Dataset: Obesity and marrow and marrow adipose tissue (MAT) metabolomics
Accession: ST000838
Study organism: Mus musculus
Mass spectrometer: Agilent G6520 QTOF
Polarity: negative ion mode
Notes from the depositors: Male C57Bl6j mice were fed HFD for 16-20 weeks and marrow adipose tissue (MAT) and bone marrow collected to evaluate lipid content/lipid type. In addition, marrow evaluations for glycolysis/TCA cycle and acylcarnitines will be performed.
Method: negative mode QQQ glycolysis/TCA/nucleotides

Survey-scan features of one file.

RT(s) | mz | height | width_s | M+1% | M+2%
1707 | 297.032 | 8.3e2 | 54 | - | -
1707 | 605.347 | 7.9e2 | 78 | - | -
1707 | 348.884 | 7.6e2 | 12 | - | -
1708 | 517.284 | 1.6e3 | 57 | - | -
1708 | 293.182 | 1.1e3 | 12 | - | -
1708 | 156.948 | 1.0e3 | 39 | - | -
1709 | 304.066 | 1.4e3 | 219 | - | -
1709 | 527.282 | 1.0e3 | 17 | - | -
1709 | 458.226 | 9.3e2 | 72 | - | -
1709 | 471.266 | 9.1e2 | 10 | - | -
1709 | 285.104 | 8.7e2 | 11 | - | -
1710 | 502.265 | 1.6e3 | 68 | - | -
1710 | 460.244 | 8.8e2 | 16 | - | -
1711 | 389.124 | 1.5e3 | 23 | - | -
1711 | 504.294 | 1.3e3 | 9 | - | -
1711 | 317.099 | 1.3e3 | 29 | - | -
1711 | 519.294 | 7.8e2 | 10 | - | -
1712 | 209.067 | 1.2e3 | 31 | - | -
1712 | 331.927 | 9.2e2 | 13 | - | -
1712 | 191.022 | 8.6e2 | 56 | - | -
1712 | 214.916 | 8.3e2 | 13 | - | -
1712 | 464.270 | 8.2e2 | 18 | - | -
1712 | 636.360 | 7.9e2 | 94 | - | -
1713 | 326.026 | 1.6e3 | 22 | - | -
1714 | 177.044 | 1.2e3 | 28 | - | -
1714 | 329.926 | 9.0e2 | 28 | - | -
1715 | 445.238 | 1.3e3 | 8 | - | -
1715 | 275.107 | 9.1e2 | 13 | - | -
1716 | 486.257 | 1.6e3 | 82 | - | -
1716 | 753.382 | 1.0e3 | 33 | - | -
1716 | 196.997 | 8.3e2 | 15 | - | -
1716 | 352.861 | 7.8e2 | 39 | - | -
1718 | 180.992 | 1.5e3 | 46 | - | -
1718 | 530.311 | 1.4e3 | 16 | - | -
1718 | 241.220 | 1.0e3 | 12 | - | -
1718 | 338.904 | 9.9e2 | 5 | - | -
1718 | 221.847 | 9.5e2 | 22 | - | -
1719 | 389.130 | 1.2e3 | 8 | - | -
1719 | 328.021 | 7.7e2 | 90 | - | -
1720 | 673.353 | 1.3e3 | 30 | - | -
1720 | 543.294 | 1.0e3 | 46 | - | -
1720 | 637.352 | 1.0e3 | 33 | - | -
1720 | 194.908 | 1.0e3 | 14 | - | -
1720 | 318.071 | 7.9e2 | 16 | - | -
1721 | 544.301 | 8.3e2 | 24 | - | -
1722 | 446.241 | 1.4e3 | 5 | - | -
1722 | 391.124 | 8.1e2 | 40 | - | -
1723 | 212.933 | 1.6e3 | 205 | - | -
1723 | 195.036 | 1.0e3 | 54 | - | -
1723 | 285.103 | 8.7e2 | 36 | - | -
1723 | 545.294 | 8.4e2 | 36 | - | -
1723 | 459.310 | 7.9e2 | 12 | - | -
1724 | 419.220 | 1.1e3 | 12 | - | -
1724 | 221.845 | 8.7e2 | 19 | - | -
1725 | 389.123 | 1.7e3 | 20 | - | -
1725 | 661.376 | 1.1e3 | 94 | - | -
1726 | 435.286 | 8.1e2 | 36 | - | -
1726 | 431.185 | 7.8e2 | 27 | - | -
1727 | 462.272 | 1.7e3 | 72 | - | -
1727 | 394.979 | 1.3e3 | 54 | - | -
1727 | 500.272 | 9.0e2 | 8 | - | -
1728 | 475.287 | 8.7e2 | 17 | - | -
1729 | 367.062 | 8.7e2 | 10 | - | -
1729 | 157.125 | 7.7e2 | 50 | - | -
1730 | 474.257 | 1.2e3 | 42 | - | -
1730 | 241.222 | 8.1e2 | 9 | - | -
1731 | 491.272 | 9.5e2 | 24 | - | -
1732 | 673.347 | 1.2e3 | 10 | - | -
1732 | 263.060 | 1.1e3 | 54 | - | -
1732 | 532.307 | 8.6e2 | 14 | - | -
1732 | 171.104 | 7.6e2 | 7 | - | -
1733 | 326.028 | 1.4e3 | 18 | - | -
1734 | 372.141 | 8.4e2 | 26 | - | -
1734 | 360.146 | 7.7e2 | 23 | - | -
1735 | 331.927 | 9.3e2 | 8 | - | -
1736 | 530.319 | 1.4e3 | 16 | - | -
1736 | 699.370 | 9.0e2 | 13 | - | -
1737 | 449.290 | 1.1e3 | 9 | - | -
1737 | 233.054 | 1.1e3 | 11 | - | -
1737 | 401.207 | 9.8e2 | 18 | - | -
1737 | 432.266 | 9.3e2 | 36 | - | -
1737 | 332.139 | 8.8e2 | 4 | - | -
1737 | 309.105 | 8.3e2 | 13 | - | -
1738 | 444.244 | 1.8e3 | 127 | - | -
1739 | 504.286 | 1.3e3 | 13 | - | -
1739 | 367.066 | 1.0e3 | 33 | - | -
1739 | 445.244 | 1.0e3 | 12 | - | -
1739 | 543.289 | 9.0e2 | 9 | - | -
1739 | 418.232 | 8.9e2 | 7 | - | -
1740 | 446.245 | 1.2e3 | 21 | - | -
1740 | 194.910 | 1.2e3 | 27 | - | -
1740 | 491.277 | 1.0e3 | 6 | - | -
1740 | 403.182 | 7.5e2 | 7 | - | -
1741 | 460.240 | 9.9e2 | 28 | - | -
1742 | 171.139 | 8.1e2 | 15 | - | -
1742 | 360.148 | 7.7e2 | 9 | - | -
1743 | 293.181 | 9.0e2 | 27 | - | -
1743 | 259.818 | 9.0e2 | 31 | - | -
1743 | 434.292 | 7.8e2 | 6 | - | -
1744 | 297.826 | 1.1e3 | 57 | - | -
